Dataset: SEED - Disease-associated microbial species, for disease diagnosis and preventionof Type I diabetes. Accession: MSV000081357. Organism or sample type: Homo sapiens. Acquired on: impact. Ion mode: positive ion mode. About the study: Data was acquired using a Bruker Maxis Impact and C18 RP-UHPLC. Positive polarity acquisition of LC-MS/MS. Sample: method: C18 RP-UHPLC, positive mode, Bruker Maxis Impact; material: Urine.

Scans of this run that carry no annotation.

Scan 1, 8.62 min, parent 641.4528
(117.0943,1),(175.1376,1),(305.1705,1),
(325.2084,1),(337.1147,1),(505.3519,1),
(621.4416,1),(638.4423,1),(639.4349,1),
(641.4527,100)

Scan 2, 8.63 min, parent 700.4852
(133.0888,5),(144.0838,6),(184.0794,100),
(389.2630,5),(467.3218,6),(525.3601,5),
(697.4734,18),(698.4887,11),(698.8075,6),
(700.4882,50)

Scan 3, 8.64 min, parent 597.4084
(117.0954,3),(149.1009,3),(188.1099,3),
(261.1383,12),(485.3713,4),(574.3998,7),
(574.9088,5),(594.3843,5),(595.4291,9),
(597.4087,100)

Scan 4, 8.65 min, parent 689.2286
(99.0843,9),(133.0908,9),(166.0974,10),
(349.1915,15),(686.4678,14),(686.5049,15),
(686.9910,9),(687.2141,8),(687.5181,94),
(689.2286,100)

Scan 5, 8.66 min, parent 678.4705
(337.1142,44),(365.1472,100),(537.5054,26),
(641.4580,21),(675.4704,38),(675.9688,21),
(676.0569,35),(676.2598,24),(676.4661,33),
(678.4734,84)

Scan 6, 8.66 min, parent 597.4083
(261.1401,21),(538.3021,7),(574.4000,11),
(574.9038,8),(594.3525,38),(594.4169,7),
(594.4506,8),(595.3497,19),(595.4328,14),
(597.4097,100)

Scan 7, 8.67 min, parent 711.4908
(117.0968,9),(175.1390,10),(523.4868,84),
(524.4901,37),(525.4901,10),(708.4189,10),
(708.4808,13),(708.5327,13),(709.4798,12),
(711.4908,100)

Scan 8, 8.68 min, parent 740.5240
(736.7598,22),(737.0060,36),(737.2630,29),
(737.5113,20),(737.7620,9),(737.8922,10),
(738.1021,10),(738.2928,7),(738.4933,8),
(740.5278,100)

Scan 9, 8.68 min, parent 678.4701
(337.1141,49),(365.1469,84),(366.1527,25),
(537.5033,28),(538.5067,19),(675.4686,41),
(676.0599,26),(676.2582,47),(676.4653,43),
(678.4717,100)

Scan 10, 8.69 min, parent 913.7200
(283.2733,4),(284.2731,4),(909.6760,1),
(910.6191,2),(910.6690,3),(910.9719,16),
(911.3044,25),(911.6385,24),(911.9775,12),
(913.7197,100)

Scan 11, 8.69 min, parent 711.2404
(117.0943,13),(133.0913,13),(175.1389,11),
(523.4866,97),(524.4901,40),(707.5294,12),
(708.4185,12),(708.4716,16),(709.4819,25),
(711.2419,100)

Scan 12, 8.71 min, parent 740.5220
(306.2890,8),(722.2518,8),(736.7579,24),
(737.0108,35),(737.2604,36),(737.5145,26),
(737.7609,12),(737.8990,9),(738.5060,10),
(740.5292,100)

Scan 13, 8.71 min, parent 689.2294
(175.1389,8),(349.1920,9),(676.2634,10),
(685.5043,10),(685.9742,9),(686.5002,14),
(687.1872,8),(687.4115,10),(687.5175,76),
(689.2271,100)

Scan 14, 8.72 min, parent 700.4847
(117.0947,12),(184.0797,100),(337.1165,9),
(467.3215,8),(496.3401,10),(684.8661,13),
(697.4848,19),(697.9743,14),(698.4868,18),
(700.4870,68)

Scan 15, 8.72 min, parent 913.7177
(175.1385,1),(283.2728,7),(284.2760,5),
(850.5383,1),(910.6729,2),(910.9729,19),
(911.3082,29),(911.6408,23),(911.9769,15),
(913.7185,100)

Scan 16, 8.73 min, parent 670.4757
(262.2610,3),(650.6289,3),(666.9624,10),
(667.2156,14),(667.4625,25),(667.7156,11),
(667.8548,4),(667.9729,7),(668.2156,3),
(670.4752,100)

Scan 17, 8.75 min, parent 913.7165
(283.2732,5),(284.2758,4),(894.6038,2),
(910.6275,2),(910.9701,17),(911.3050,25),
(911.5520,2),(911.6429,22),(911.9735,13),
(913.7202,100)

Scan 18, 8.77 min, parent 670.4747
(280.2738,1),(650.6334,2),(666.9677,3),
(667.2180,9),(667.4650,9),(667.6578,2),
(667.7175,4),(667.9670,2),(668.4545,1),
(670.4754,100)

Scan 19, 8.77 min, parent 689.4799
(117.0952,9),(175.1403,8),(349.1931,13),
(467.3222,8),(505.3477,11),(621.4323,10),
(686.5008,18),(687.5200,87),(687.9700,8),
(689.4808,100)

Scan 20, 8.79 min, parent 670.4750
(117.0950,1),(407.2161,1),(650.6227,1),
(666.9637,3),(667.2183,6),(667.4636,7),
(667.6570,1),(667.7182,3),(667.9692,2),
(670.4753,100)

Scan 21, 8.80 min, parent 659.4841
(117.0948,27),(447.3027,29),(505.3526,32),
(655.9604,45),(656.2091,60),(656.4614,100),
(656.7047,39),(656.9567,34),(657.5060,68),
(659.4894,41)

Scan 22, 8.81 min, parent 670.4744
(407.2156,1),(447.3047,1),(650.6310,1),
(666.9664,2),(667.2148,5),(667.4628,6),
(667.6616,1),(667.7122,3),(667.9657,1),
(670.4747,100)

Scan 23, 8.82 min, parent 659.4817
(175.1382,33),(371.2532,32),(447.3051,33),
(621.4327,30),(655.9576,50),(656.2092,88),
(656.4592,100),(656.7100,52),(656.9629,32),
(657.5057,63)

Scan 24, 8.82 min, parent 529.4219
(283.2741,2),(526.3947,1),(526.4745,4),
(527.4031,11),(527.4727,3),(529.4229,100)

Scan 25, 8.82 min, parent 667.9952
(117.0945,91),(280.2713,100),(389.2630,72),
(447.3050,99),(505.3408,58),(563.3948,56),
(650.6308,98),(664.4616,78),(665.4714,61),
(666.4091,60)

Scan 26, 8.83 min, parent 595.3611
(465.2266,4),(481.2126,2),(537.2832,6),
(538.2856,2),(539.2968,7),(540.2944,3),
(592.4053,2),(592.4390,3),(593.3446,28),
(595.3620,100)

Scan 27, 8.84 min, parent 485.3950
(483.3749,6),(485.3955,100)

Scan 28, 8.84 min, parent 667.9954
(262.2646,59),(280.2707,68),(389.2617,66),
(447.3023,77),(505.3530,70),(650.6240,100),
(651.6315,69),(664.4683,88),(665.4701,64),
(666.4628,74)

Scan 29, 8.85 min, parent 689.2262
(117.0955,9),(175.1389,11),(389.2621,11),
(438.3023,8),(447.3044,8),(676.2635,8),
(685.9750,12),(686.4750,12),(687.5204,42),
(689.2285,100)

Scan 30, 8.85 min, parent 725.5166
(711.2399,10),(711.4929,11),(721.9979,31),
(722.2498,51),(722.5001,53),(722.7488,36),
(722.9983,17),(723.2551,10),(723.5009,12),
(725.5137,100)

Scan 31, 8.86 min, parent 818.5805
(117.0959,5),(175.1389,4),(505.3546,3),
(803.0554,4),(806.5488,3),(815.5666,4),
(816.5547,4),(816.9354,3),(817.0628,20),
(818.5792,100)

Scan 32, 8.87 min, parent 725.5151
(711.2410,8),(711.4901,13),(721.9977,31),
(722.2498,52),(722.4996,46),(722.7495,26),
(722.9999,17),(723.2702,7),(723.4982,9),
(725.5145,100)

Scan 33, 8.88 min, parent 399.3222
(337.1151,7),(397.3401,34),(399.3205,100)

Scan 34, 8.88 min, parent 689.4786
(117.0949,10),(175.1389,6),(447.3042,6),
(479.2754,7),(497.2896,8),(686.4805,8),
(687.5162,35),(687.7280,5),(687.9724,6),
(689.4785,100)

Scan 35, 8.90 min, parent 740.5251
(306.2884,7),(722.2493,7),(725.7535,6),
(736.7590,26),(737.0126,38),(737.2616,34),
(737.5126,27),(737.7636,8),(737.8942,6),
(740.5276,100)

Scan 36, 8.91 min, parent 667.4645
(262.2609,11),(280.2745,14),(298.2853,8),
(650.6268,21),(664.2418,7),(664.4497,12),
(664.6456,7),(664.8503,9),(665.5096,10),
(667.4629,100)

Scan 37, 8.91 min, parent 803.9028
(117.0946,4),(175.1417,4),(365.1481,11),
(366.1529,3),(459.3366,26),(460.3409,9),
(791.8003,3),(800.5493,4),(801.5722,4),
(803.9048,100)

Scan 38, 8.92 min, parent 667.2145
(262.2608,17),(280.2734,17),(298.2838,13),
(650.6272,15),(663.9642,10),(664.4570,26),
(664.6581,13),(664.8466,10),(665.4601,16),
(667.2172,100)

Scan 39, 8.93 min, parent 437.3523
(135.1225,3),(147.1234,3),(149.1013,5),
(151.1273,3),(173.1380,4),(177.1716,3),
(235.1761,3),(287.2467,4),(419.3444,3),
(437.3547,100)

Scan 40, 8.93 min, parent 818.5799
(117.0937,6),(157.1275,3),(447.3054,4),
(802.7963,4),(806.5561,3),(815.5485,4),
(816.5698,4),(816.9473,4),(817.0614,25),
(818.5797,100)

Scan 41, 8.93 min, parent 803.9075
(117.0963,4),(365.1451,7),(459.3369,15),
(460.3383,5),(679.4767,2),(800.5629,2),
(800.6100,3),(801.5660,3),(802.2953,2),
(803.9053,100)

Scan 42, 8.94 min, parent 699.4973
(164.0148,4),(184.0806,7),(505.3506,3),
(684.8676,4),(685.0692,5),(696.4757,6),
(696.9711,4),(697.4826,8),(697.9797,5),
(699.4968,100)

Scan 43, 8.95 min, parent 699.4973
(133.0900,2),(177.1193,2),(184.0796,7),
(679.4747,3),(684.6627,2),(684.8676,4),
(696.4677,3),(696.9597,2),(697.4897,4),
(699.4969,100)

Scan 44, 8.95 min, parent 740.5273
(721.9995,6),(722.2470,7),(736.7634,24),
(737.0119,41),(737.2642,34),(737.5123,22),
(737.7026,6),(737.7595,7),(737.9019,6),
(740.5281,100)

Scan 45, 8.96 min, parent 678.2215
(337.1144,20),(365.1483,48),(537.5044,20),
(675.4692,12),(675.8606,22),(676.0597,31),
(676.2621,30),(676.4631,34),(676.6649,16),
(678.2213,100)

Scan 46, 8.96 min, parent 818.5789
(117.0950,5),(175.1386,4),(505.3565,4),
(795.5676,3),(802.8091,6),(803.0557,4),
(806.5564,4),(816.5688,6),(817.0627,27),
(818.5799,100)

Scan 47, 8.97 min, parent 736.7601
(699.4984,20),(700.0006,18),(700.4985,10),
(722.5103,13),(733.0055,16),(733.2557,38),
(733.5104,42),(733.7594,23),(734.0036,11),
(736.7612,100)

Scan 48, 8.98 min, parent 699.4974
(117.0954,2),(184.0788,2),(389.2624,1),
(447.3054,1),(505.3503,1),(679.4780,1),
(685.0651,2),(696.4784,2),(697.4799,2),
(699.4976,100)

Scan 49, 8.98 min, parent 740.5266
(722.2463,6),(725.7524,6),(736.5117,6),
(736.7609,31),(737.0104,40),(737.2633,30),
(737.5115,23),(737.6996,7),(737.7613,8),
(740.5275,100)

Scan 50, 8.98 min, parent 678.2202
(337.1158,26),(365.1479,48),(537.5017,19),
(675.4667,12),(675.8628,17),(676.0623,28),
(676.2606,33),(676.4648,28),(676.6635,13),
(678.2239,100)

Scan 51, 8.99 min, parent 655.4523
(311.3070,6),(337.1155,14),(338.1193,11),
(632.4501,5),(652.4473,9),(652.7060,7),
(652.9510,6),(653.4562,16),(653.9482,6),
(655.4521,100)

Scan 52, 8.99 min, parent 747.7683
(117.0958,8),(725.5219,10),(725.8502,10),
(726.1829,12),(744.2643,15),(744.5147,24),
(744.7661,13),(745.0120,11),(745.5616,35),
(747.7691,100)

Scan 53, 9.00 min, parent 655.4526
(311.3031,5),(337.1157,13),(338.1178,15),
(632.4499,6),(632.9504,5),(652.4490,10),
(652.7094,5),(652.9571,9),(653.4528,12),
(655.4521,100)

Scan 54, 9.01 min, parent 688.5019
(117.0953,30),(447.3073,38),(505.3513,32),
(676.2629,40),(684.8664,86),(685.0674,100),
(685.2651,60),(685.4668,62),(686.4769,62),
(686.9688,40)

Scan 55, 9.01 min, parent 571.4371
(133.0927,1),(217.1109,2),(322.8808,1),
(337.1136,1),(460.8259,1),(525.5354,1),
(568.4150,2),(568.9027,1),(569.4576,6),
(571.4347,100)

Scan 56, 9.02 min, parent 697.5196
(117.0950,54),(447.3063,61),(563.3915,57),
(677.9697,71),(678.2222,88),(678.4725,100),
(693.8745,95),(694.0724,64),(694.2767,66),
(694.4725,62)

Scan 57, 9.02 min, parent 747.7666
(725.5212,13),(725.8536,11),(726.1859,11),
(744.0161,8),(744.2596,19),(744.5115,20),
(744.7620,11),(745.0135,9),(745.5614,28),
(747.7686,100)

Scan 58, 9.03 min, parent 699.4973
(117.0955,1),(175.1397,1),(389.2636,1),
(447.3054,1),(505.3470,1),(563.3930,1),
(621.4339,1),(679.4759,1),(696.4802,1),
(699.4986,100)

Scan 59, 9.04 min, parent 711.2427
(409.2830,7),(467.3220,14),(496.3396,7),
(523.4876,20),(524.4877,8),(707.5035,8),
(707.9916,9),(708.4924,11),(709.4850,8),
(711.2436,100)

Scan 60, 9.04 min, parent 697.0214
(677.9686,43),(678.2209,57),(678.4722,45),
(693.4720,78),(693.6721,81),(693.8706,100),
(694.0723,59),(694.2759,48),(694.4760,61),
(695.4862,40)

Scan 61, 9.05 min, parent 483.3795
(481.2792,3),(481.3686,5),(483.3800,100)

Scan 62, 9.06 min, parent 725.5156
(711.2396,6),(711.4888,7),(721.9993,15),
(722.2502,27),(722.5033,29),(722.7522,13),
(723.0015,9),(723.0904,4),(723.5057,6),
(725.5167,100)

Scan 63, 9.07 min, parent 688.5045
(117.0948,45),(447.3039,38),(505.3447,36),
(676.2616,36),(679.4795,39),(684.8675,80),
(685.0665,94),(685.2683,100),(685.4769,93),
(686.4642,33)

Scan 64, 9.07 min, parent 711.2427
(447.3051,8),(523.4854,16),(524.4905,8),
(707.5066,8),(707.9864,8),(708.1534,6),
(708.4833,17),(708.9791,8),(709.4745,12),
(711.2450,100)

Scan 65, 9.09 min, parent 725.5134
(711.2476,5),(711.4930,5),(721.9971,12),
(722.2488,21),(722.5009,21),(722.7498,13),
(723.0024,6),(723.2838,4),(723.4980,7),
(725.5159,100)

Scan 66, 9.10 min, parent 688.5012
(438.3021,25),(676.0565,26),(676.2593,31),
(676.4641,29),(684.8654,57),(684.9756,37),
(685.0674,100),(685.2687,66),(685.4711,55),
(685.9738,24)

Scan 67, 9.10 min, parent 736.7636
(117.0954,6),(699.4971,11),(699.9963,8),
(722.2473,6),(733.0036,8),(733.2555,21),
(733.5095,30),(733.7540,18),(734.0095,13),
(736.7609,100)

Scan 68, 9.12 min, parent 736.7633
(117.0949,8),(699.9946,8),(722.2465,9),
(722.4974,9),(733.0034,8),(733.2576,23),
(733.5070,26),(733.7614,14),(734.0089,9),
(736.7618,100)

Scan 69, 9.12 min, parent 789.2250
(117.0947,4),(769.5381,6),(769.7842,7),
(770.0330,8),(770.2852,5),(785.5419,4),
(786.2028,3),(786.5474,4),(787.5439,8),
(789.2286,100)

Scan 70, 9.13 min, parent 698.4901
(117.0940,11),(677.9692,18),(678.2224,40),
(678.4731,37),(678.7243,20),(678.9727,12),
(684.8660,12),(685.0674,19),(696.4818,22),
(698.4888,100)

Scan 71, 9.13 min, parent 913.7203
(283.2734,5),(284.2752,3),(896.2958,2),
(896.6301,2),(910.6368,2),(910.9735,27),
(911.3093,40),(911.6433,32),(911.9760,20),
(913.7200,100)

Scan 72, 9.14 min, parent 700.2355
(117.0946,5),(184.0798,7),(679.4827,5),
(684.8685,8),(685.0696,9),(685.2673,8),
(697.4765,6),(698.2209,6),(698.4886,51),
(700.2369,100)

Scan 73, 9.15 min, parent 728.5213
(724.9919,7),(725.5156,100),(725.7574,35),
(725.8542,93),(726.0053,29),(726.1891,67),
(726.2576,19),(726.5204,40),(726.8568,14),
(728.5207,52)

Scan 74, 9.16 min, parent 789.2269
(115.0797,3),(117.0947,3),(769.5304,9),
(769.7857,8),(770.0334,9),(770.2852,5),
(785.5434,3),(786.5392,5),(787.5387,6),
(789.2294,100)

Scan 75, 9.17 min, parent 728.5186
(724.9907,8),(725.5179,100),(725.7560,33),
(725.8552,100),(726.0065,32),(726.1904,74),
(726.2581,18),(726.5209,43),(726.8582,15),
(728.5211,98)

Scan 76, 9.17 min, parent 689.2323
(467.3231,5),(676.2620,7),(676.4617,5),
(685.4761,12),(685.9790,14),(686.4854,5),
(686.9654,5),(687.4608,9),(687.5208,6),
(689.2322,100)

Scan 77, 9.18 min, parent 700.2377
(184.0810,7),(525.3622,5),(679.4778,5),
(684.8662,6),(685.0668,6),(685.2716,6),
(696.9722,5),(697.4769,8),(698.4898,20),
(700.2368,100)

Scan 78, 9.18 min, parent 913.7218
(283.2735,4),(284.2774,4),(896.3011,2),
(896.6309,2),(910.6461,2),(910.9762,28),
(911.3109,42),(911.6451,36),(911.9822,20),
(913.7224,100)

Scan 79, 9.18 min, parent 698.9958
(496.3430,40),(678.4708,100),(678.7271,56),
(678.9769,58),(684.8669,46),(685.0707,49),
(696.4814,87),(696.9782,58),(697.4891,74),
(698.9908,52)

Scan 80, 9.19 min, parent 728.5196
(724.9910,3),(725.5167,52),(725.7552,16),
(725.8546,54),(726.0055,15),(726.1895,39),
(726.2561,9),(726.5204,23),(726.8571,7),
(728.5209,100)

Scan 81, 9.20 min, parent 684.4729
(666.9674,12),(667.2163,13),(667.4625,12),
(680.9618,18),(681.4700,17),(681.9689,9),
(682.0660,7),(682.2601,7),(682.4696,11),
(684.4752,100)

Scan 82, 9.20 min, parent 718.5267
(447.3055,23),(505.3494,23),(563.3892,16),
(699.9891,31),(700.2373,51),(700.4902,38),
(714.7484,60),(714.9984,100),(715.2516,73),
(715.5067,38)

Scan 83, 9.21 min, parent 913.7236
(283.2733,4),(284.2767,2),(896.3035,3),
(896.6348,3),(896.9677,2),(910.9762,29),
(911.3099,42),(911.6432,37),(911.9778,22),
(913.7220,100)

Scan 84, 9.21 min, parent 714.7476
(700.2397,18),(700.4889,21),(700.7396,11),
(710.9954,25),(711.2454,71),(711.4933,100),
(711.7455,53),(711.9954,30),(712.4877,12),
(714.7468,88)

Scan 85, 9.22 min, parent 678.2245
(337.1160,18),(365.1480,34),(366.1530,7),
(667.4523,6),(675.8566,13),(676.0607,24),
(676.2628,25),(676.4634,21),(676.6633,10),
(678.2232,100)

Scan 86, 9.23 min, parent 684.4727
(666.9644,17),(667.2214,16),(667.4645,18),
(667.7153,8),(680.9642,24),(681.4645,22),
(681.9746,10),(682.2670,12),(682.4668,12),
(684.4747,100)

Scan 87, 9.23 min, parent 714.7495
(447.3065,14),(699.9823,14),(700.2388,25),
(700.4867,17),(710.9960,24),(711.2458,74),
(711.4920,95),(711.7465,54),(711.9969,30),
(714.7491,100)

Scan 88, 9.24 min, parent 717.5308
(447.3070,11),(699.9875,10),(700.2363,14),
(700.4885,12),(714.4966,78),(714.7483,100),
(714.9980,89),(715.2505,59),(715.5006,32),
(715.7504,17)

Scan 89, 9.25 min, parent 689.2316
(467.3206,4),(496.3470,6),(525.3665,4),
(676.0672,5),(676.2635,6),(676.4608,5),
(685.4778,5),(685.9741,6),(687.5018,6),
(689.2296,100)

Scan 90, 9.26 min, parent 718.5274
(447.3087,20),(699.9896,25),(700.2368,37),
(700.4900,34),(700.7406,18),(714.7491,55),
(714.9998,100),(715.2499,91),(715.5000,55),
(715.7536,26)

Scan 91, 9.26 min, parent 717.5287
(447.3086,9),(700.2396,15),(700.4894,10),
(714.2873,12),(714.4963,78),(714.7493,100),
(714.9992,94),(715.2495,53),(715.5023,32),
(715.7480,11)

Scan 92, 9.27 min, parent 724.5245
(117.0960,26),(389.2650,29),(447.3093,36),
(721.5092,40),(722.0013,77),(722.2533,100),
(722.5029,97),(722.7536,65),(722.8958,39),
(723.0025,36)

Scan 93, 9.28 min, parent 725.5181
(711.4899,4),(722.0019,4),(722.2529,8),
(722.5005,8),(722.7543,4),(722.8966,5),
(723.0945,5),(723.2893,3),(723.4988,4),
(725.5182,100)

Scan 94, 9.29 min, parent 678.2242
(337.1160,9),(365.1475,26),(366.1528,6),
(667.4528,5),(675.8628,14),(676.0618,19),
(676.2638,23),(676.4614,17),(676.6674,9),
(678.2243,100)

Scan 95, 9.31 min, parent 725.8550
(467.3240,3),(722.2496,6),(722.5026,5),
(722.7521,4),(722.8943,3),(723.0938,4),
(723.2976,3),(723.4169,5),(723.4982,4),
(725.8560,100)

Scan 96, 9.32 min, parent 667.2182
(262.2629,4),(280.2739,4),(650.6241,5),
(651.6335,3),(664.2525,5),(664.4550,11),
(664.6545,10),(664.8586,5),(665.4537,7),
(667.2174,100)

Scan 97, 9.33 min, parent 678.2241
(337.1167,7),(365.1481,19),(667.2596,4),
(667.4628,4),(675.8618,12),(676.0607,22),
(676.2620,21),(676.4606,15),(676.6622,6),
(678.2247,100)

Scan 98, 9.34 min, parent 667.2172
(280.2748,5),(650.6304,7),(651.6353,3),
(664.2529,6),(664.4506,10),(664.6581,7),
(664.8557,4),(665.0549,3),(665.4538,5),
(667.2179,100)

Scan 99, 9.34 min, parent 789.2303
(117.0963,2),(769.5364,6),(769.7855,8),
(770.0333,8),(770.2849,6),(770.5389,3),
(773.2950,2),(785.5439,2),(787.5402,3),
(789.2310,100)

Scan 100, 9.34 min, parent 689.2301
(144.0826,3),(438.3018,4),(496.3430,5),
(525.3683,4),(676.0624,4),(676.2637,5),
(686.4849,5),(687.4731,9),(687.6794,4),
(689.2320,100)

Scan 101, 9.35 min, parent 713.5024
(699.9877,9),(700.2393,11),(700.4913,9),
(710.9915,40),(711.2466,57),(711.4956,69),
(711.6794,10),(711.7461,32),(711.9966,17),
(713.4973,100)

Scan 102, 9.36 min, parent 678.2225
(337.1158,9),(365.1478,19),(467.3226,5),
(667.2538,4),(675.8646,9),(676.0596,19),
(676.2618,20),(676.4631,12),(676.6633,7),
(678.2230,100)

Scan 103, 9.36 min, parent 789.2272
(757.5404,6),(758.0446,4),(769.5299,5),
(769.7859,8),(770.0349,9),(770.2836,5),
(773.2871,3),(785.5430,3),(787.5407,3),
(789.2303,100)

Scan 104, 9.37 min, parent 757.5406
(736.7636,4),(737.0127,6),(737.2643,4),
(737.5183,3),(740.5181,2),(754.8710,4),
(755.2070,6),(755.5344,6),(755.8722,3),
(757.5423,100)

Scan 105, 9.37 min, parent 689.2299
(438.3036,4),(467.3258,3),(496.3487,4),
(549.3579,3),(656.2050,4),(676.0660,5),
(676.2651,4),(676.4622,5),(687.4738,8),
(689.2307,100)

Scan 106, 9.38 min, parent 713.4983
(700.2346,9),(700.4871,10),(710.4885,6),
(710.9930,30),(711.2444,45),(711.4932,48),
(711.6866,8),(711.7474,24),(711.9931,14),
(713.4964,100)

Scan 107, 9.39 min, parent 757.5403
(736.7632,2),(737.0143,3),(737.2638,2),
(737.5140,2),(740.5189,1),(754.8745,3),
(755.2047,3),(755.5322,3),(755.8723,1),
(757.5421,100)

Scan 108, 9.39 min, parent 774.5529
(117.0954,5),(758.1102,6),(758.3185,6),
(758.5241,15),(758.7748,17),(759.0271,14),
(759.2759,8),(770.7827,8),(773.0372,22),
(774.5546,100)

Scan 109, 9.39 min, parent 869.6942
(283.2730,3),(284.2766,2),(852.2730,2),
(852.6068,2),(866.6124,2),(866.9481,39),
(867.2820,54),(867.6164,43),(867.9520,23),
(869.6946,100)

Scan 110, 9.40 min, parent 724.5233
(467.3250,35),(703.9949,39),(721.1805,36),
(721.5168,32),(721.9987,73),(722.2535,100),
(722.5001,78),(722.6911,70),(722.7523,49),
(722.8928,97)

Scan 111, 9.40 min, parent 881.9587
(99.0852,2),(117.0948,2),(157.1290,2),
(795.5684,2),(861.3399,3),(864.8541,3),
(879.5997,3),(879.8535,3),(880.1021,3),
(881.9575,100)

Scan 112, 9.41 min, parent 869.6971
(283.2745,3),(284.2783,1),(852.2726,2),
(852.6064,2),(866.6142,2),(866.9500,35),
(867.2842,46),(867.6181,37),(867.9531,22),
(869.6970,100)

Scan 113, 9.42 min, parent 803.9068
(117.0949,3),(784.0437,6),(784.2955,11),
(784.5463,12),(784.7993,6),(791.7964,4),
(792.0490,3),(802.3038,3),(802.3491,4),
(803.9078,100)

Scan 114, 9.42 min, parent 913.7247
(283.2740,4),(284.2769,2),(867.2801,2),
(896.3032,2),(896.6356,2),(910.9769,17),
(911.3127,26),(911.6459,22),(911.9786,13),
(913.7250,100)

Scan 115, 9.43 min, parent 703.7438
(688.9832,12),(689.2273,19),(689.4830,19),
(699.9848,22),(700.2408,69),(700.4904,77),
(700.7409,46),(700.9918,23),(701.2413,11),
(703.7437,100)

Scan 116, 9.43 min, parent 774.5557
(117.0957,5),(389.2652,5),(447.3076,6),
(758.5258,11),(758.7776,15),(759.0309,15),
(759.2791,8),(770.7888,6),(773.0388,22),
(774.5559,100)

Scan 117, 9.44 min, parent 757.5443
(447.3096,1),(736.7653,1),(737.0141,1),
(737.2664,1),(737.5219,1),(740.7103,1),
(754.8765,1),(755.2109,1),(755.5364,2),
(757.5454,100)

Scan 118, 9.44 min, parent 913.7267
(283.2740,3),(284.2778,2),(896.2995,2),
(896.6375,2),(909.6325,2),(910.9804,16),
(911.3124,24),(911.6454,20),(911.9830,12),
(913.7252,100)
